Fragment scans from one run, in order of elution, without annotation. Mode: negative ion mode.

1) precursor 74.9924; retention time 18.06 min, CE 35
[74.993, 999]

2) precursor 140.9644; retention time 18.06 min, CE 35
[63.961, 44]
[74.993, 999]
[140.965, 21]

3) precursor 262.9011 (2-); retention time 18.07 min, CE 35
[60.992, 82]
[61.506, 68]
[74.992, 257]
[156.942, 157]
[203.946, 74]
[206.936, 88]
[206.952, 101]
[222.914, 436]
[222.927, 87]
[223.932, 124]
[225.941, 68]
[226.910, 68]
[232.450, 79]
[236.435, 100]
[236.921, 505]
[236.933, 148]
[237.422, 146]
[249.424, 73]
[249.911, 999]
[250.412, 281]
[258.429, 271]
[258.928, 715]
[259.428, 200]
[271.918, 230]
[272.405, 78]
[280.920, 256]
[306.899, 200]
[332.878, 107]

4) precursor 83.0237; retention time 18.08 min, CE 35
[65.013, 17]
[65.997, 6]
[83.024, 999]

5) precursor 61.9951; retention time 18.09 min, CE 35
[60.992, 7]
[61.987, 999]
[61.995, 348]

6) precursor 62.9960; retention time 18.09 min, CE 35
[62.996, 999]

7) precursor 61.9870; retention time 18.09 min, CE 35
[61.987, 999]
[61.995, 351]

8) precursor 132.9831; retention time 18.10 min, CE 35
[64.018, 6]
[65.013, 25]
[67.029, 7]
[74.990, 14]
[74.993, 82]
[82.040, 8]
[91.029, 28]
[92.024, 9]
[92.032, 9]
[93.000, 39]
[106.040, 27]
[132.983, 999]

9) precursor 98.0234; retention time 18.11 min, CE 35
[66.008, 28]
[70.029, 31]
[77.901, 22]
[80.966, 21]
[98.023, 999]

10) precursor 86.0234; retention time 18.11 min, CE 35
[61.227, 78]
[68.076, 79]
[72.446, 89]
[79.019, 81]
[79.236, 93]
[86.023, 999]

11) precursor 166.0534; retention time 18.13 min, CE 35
[54.940, 14]
[68.994, 16]
[74.083, 14]
[79.956, 485]
[80.964, 33]
[81.045, 29]
[82.028, 12]
[82.040, 28]
[90.009, 18]
[97.040, 36]
[124.050, 44]
[127.122, 13]
[150.008, 23]
[166.053, 999]

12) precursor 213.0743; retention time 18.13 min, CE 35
[63.961, 94]
[64.969, 197]
[65.968, 13]
[66.965, 6]
[92.049, 29]
[93.053, 32]
[136.043, 29]
[137.046, 15]
[141.001, 35]
[142.004, 43]
[146.096, 6]
[147.100, 73]
[148.112, 15]
[149.116, 126]
[156.011, 16]
[157.015, 21]
[213.078, 999]

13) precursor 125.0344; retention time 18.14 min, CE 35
[53.936, 315]
[65.997, 477]
[67.029, 551]
[85.956, 328]
[87.025, 336]
[122.121, 413]
[125.035, 999]

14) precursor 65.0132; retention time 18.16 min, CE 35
[64.005, 24]
[64.969, 11]
[65.013, 999]

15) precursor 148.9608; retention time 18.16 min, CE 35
[74.993, 566]
[90.970, 12]
[106.040, 12]
[148.961, 999]

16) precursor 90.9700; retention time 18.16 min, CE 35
[50.002, 23]
[64.076, 7]
[68.062, 7]
[74.990, 74]
[88.002, 7]
[90.970, 999]

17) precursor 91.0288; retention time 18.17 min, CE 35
[50.002, 211]
[64.018, 37]
[74.990, 249]
[91.029, 999]

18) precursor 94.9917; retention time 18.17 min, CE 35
[76.969, 999]
[94.992, 266]

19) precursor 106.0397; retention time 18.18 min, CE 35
[64.018, 115]
[65.013, 149]
[79.029, 10]
[106.040, 999]

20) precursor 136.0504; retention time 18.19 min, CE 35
[61.987, 134]
[63.961, 194]
[65.013, 229]
[66.046, 96]
[67.029, 137]
[68.013, 166]
[78.951, 104]
[78.958, 147]
[86.117, 103]
[95.024, 218]
[95.060, 126]
[96.032, 254]
[106.040, 332]
[108.044, 115]
[109.039, 268]
[118.040, 366]
[119.023, 112]
[122.012, 110]
[133.984, 110]
[136.051, 999]

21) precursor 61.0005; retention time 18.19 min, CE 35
[60.992, 999]

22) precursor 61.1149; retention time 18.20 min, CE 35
[60.992, 999]

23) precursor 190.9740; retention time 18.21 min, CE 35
[74.993, 10]
[76.990, 7]
[90.970, 37]
[108.055, 8]
[132.983, 19]
[150.958, 40]
[164.938, 111]
[176.938, 5]
[190.974, 999]

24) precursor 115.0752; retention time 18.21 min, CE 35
[59.013, 56]
[66.010, 47]
[71.013, 49]
[71.049, 126]
[73.040, 214]
[74.993, 554]
[79.007, 48]
[115.075, 999]

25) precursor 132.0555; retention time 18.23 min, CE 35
[50.002, 52]
[58.029, 49]
[64.018, 65]
[65.013, 160]
[67.029, 650]
[68.894, 22]
[74.993, 132]
[77.013, 35]
[81.045, 171]
[90.017, 42]
[90.034, 36]
[91.029, 999]
[93.000, 33]
[105.045, 353]
[114.932, 22]
[132.056, 902]

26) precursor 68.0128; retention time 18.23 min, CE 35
[50.002, 372]
[65.997, 31]
[68.013, 999]

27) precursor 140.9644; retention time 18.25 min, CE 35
[63.961, 43]
[74.993, 999]

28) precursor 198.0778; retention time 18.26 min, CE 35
[65.013, 179]
[70.043, 88]
[74.993, 602]
[80.916, 93]
[82.866, 78]
[90.970, 180]
[93.033, 182]
[106.040, 99]
[122.027, 81]
[130.040, 117]
[132.983, 999]
[141.001, 105]
[144.055, 109]
[156.056, 222]
[157.051, 214]
[160.841, 140]
[162.838, 340]
[171.067, 579]
[172.976, 986]
[198.078, 341]

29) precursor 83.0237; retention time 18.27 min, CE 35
[56.000, 7]
[65.013, 14]
[65.997, 8]
[83.024, 999]

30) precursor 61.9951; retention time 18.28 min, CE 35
[60.992, 6]
[61.987, 999]
[61.995, 373]

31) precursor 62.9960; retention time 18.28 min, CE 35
[60.992, 6]
[62.996, 999]

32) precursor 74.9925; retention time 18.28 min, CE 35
[74.993, 999]

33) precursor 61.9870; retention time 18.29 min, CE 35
[60.992, 5]
[61.987, 999]
[61.995, 385]

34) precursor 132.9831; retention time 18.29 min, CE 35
[65.013, 18]
[67.029, 11]
[74.993, 93]
[82.040, 8]
[91.029, 24]
[92.024, 6]
[92.032, 6]
[93.000, 47]
[106.040, 21]
[132.983, 999]

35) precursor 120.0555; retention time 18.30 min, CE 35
[61.987, 17]
[62.969, 16]
[65.013, 33]
[76.911, 16]
[79.029, 34]
[87.982, 15]
[92.049, 16]
[94.992, 68]
[99.033, 15]
[105.032, 17]
[120.056, 999]

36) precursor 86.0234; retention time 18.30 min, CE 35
[55.427, 68]
[56.131, 65]
[62.181, 57]
[63.242, 67]
[63.522, 63]
[65.715, 58]
[66.395, 71]
[69.250, 85]
[69.282, 55]
[72.353, 73]
[86.023, 999]

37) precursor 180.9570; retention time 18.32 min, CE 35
[74.993, 999]
[140.964, 455]
[158.975, 175]
[180.957, 39]

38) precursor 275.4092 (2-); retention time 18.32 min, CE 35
[69.402, 126]
[72.606, 125]
[74.993, 359]
[79.956, 137]
[150.958, 124]
[208.949, 999]
[223.932, 185]
[236.922, 363]
[248.929, 330]
[248.943, 510]
[248.965, 959]
[249.430, 423]
[249.911, 900]
[249.928, 344]
[249.966, 398]
[252.914, 337]
[253.415, 213]
[253.912, 251]
[258.429, 164]
[261.891, 140]
[261.917, 218]
[262.417, 298]
[262.901, 213]
[262.917, 149]
[275.409, 503]
[292.953, 135]
[300.901, 307]
[318.910, 124]

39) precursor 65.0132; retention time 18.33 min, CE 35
[64.005, 19]
[64.969, 10]
[65.013, 999]

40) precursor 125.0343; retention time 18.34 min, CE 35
[65.030, 305]
[65.997, 396]
[67.029, 627]
[69.985, 358]
[125.035, 999]

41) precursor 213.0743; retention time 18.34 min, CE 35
[63.961, 97]
[64.969, 199]
[65.968, 15]
[66.965, 7]
[92.049, 28]
[93.053, 34]
[94.037, 5]
[136.043, 28]
[137.046, 16]
[141.001, 34]
[142.004, 43]
[146.097, 8]
[147.100, 67]
[148.112, 11]
[149.115, 118]
[156.011, 13]
[157.015, 19]
[213.078, 999]

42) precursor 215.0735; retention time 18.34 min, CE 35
[64.969, 8]
[65.957, 98]
[66.965, 216]
[74.993, 30]
[81.952, 6]
[92.049, 26]
[93.053, 34]
[132.983, 30]
[138.038, 27]
[139.042, 23]
[142.997, 31]
[144.000, 49]
[144.008, 40]
[147.100, 77]
[148.961, 270]
[149.115, 130]
[149.962, 10]
[158.007, 19]
[159.011, 23]
[171.019, 6]
[172.003, 10]
[174.940, 82]
[188.954, 29]
[192.951, 46]
[192.973, 6]
[215.074, 999]

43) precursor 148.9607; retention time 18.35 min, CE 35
[74.993, 555]
[75.993, 12]
[90.970, 12]
[106.040, 14]
[148.961, 999]

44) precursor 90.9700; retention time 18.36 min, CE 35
[50.002, 38]
[53.073, 7]
[59.966, 7]
[74.990, 89]
[78.953, 7]
[90.970, 999]

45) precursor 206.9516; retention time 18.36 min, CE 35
[74.993, 14]
[132.983, 66]
[188.941, 5]
[206.952, 999]

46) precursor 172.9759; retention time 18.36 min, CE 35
[65.013, 44]
[67.029, 20]
[74.993, 475]
[81.045, 20]
[90.970, 199]
[91.029, 47]
[106.040, 28]
[119.024, 42]
[132.056, 86]
[132.983, 999]
[133.984, 26]
[146.035, 78]
[146.071, 33]
[154.947, 111]
[154.959, 166]
[172.976, 923]

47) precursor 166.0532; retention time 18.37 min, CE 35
[59.994, 12]
[65.013, 17]
[74.993, 14]
[79.956, 427]
[80.964, 31]
[82.040, 18]
[90.970, 16]
[91.029, 12]
[97.039, 20]
[108.055, 14]
[109.039, 18]
[122.032, 19]
[124.051, 45]
[125.034, 14]
[139.050, 24]
[150.008, 14]
[166.054, 999]

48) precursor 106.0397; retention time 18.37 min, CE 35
[64.018, 114]
[65.013, 137]
[79.029, 10]
[106.040, 999]

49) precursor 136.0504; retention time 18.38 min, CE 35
[63.961, 138]
[67.029, 324]
[78.958, 200]
[92.024, 114]
[95.024, 286]
[96.032, 376]
[106.040, 317]
[108.020, 131]
[109.039, 252]
[118.040, 276]
[126.965, 106]
[136.051, 999]

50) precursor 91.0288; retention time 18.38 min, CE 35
[50.002, 185]
[53.930, 31]
[59.966, 65]
[64.005, 34]
[64.018, 52]
[74.989, 412]
[91.029, 999]

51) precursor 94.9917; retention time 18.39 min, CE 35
[76.969, 999]
[94.992, 304]

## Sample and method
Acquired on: Q Exactive
This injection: treatment: 13C7,15N-labelled homarine; material: marine particulate matter on filter; time: 24 hours; latitude and longitude as deposited: 48.15 N, 123.01 W; setting: Puget Sound seawater, 8 m depth, summer; dose: 90 nM; method: HILIC negative mode DDA
Project: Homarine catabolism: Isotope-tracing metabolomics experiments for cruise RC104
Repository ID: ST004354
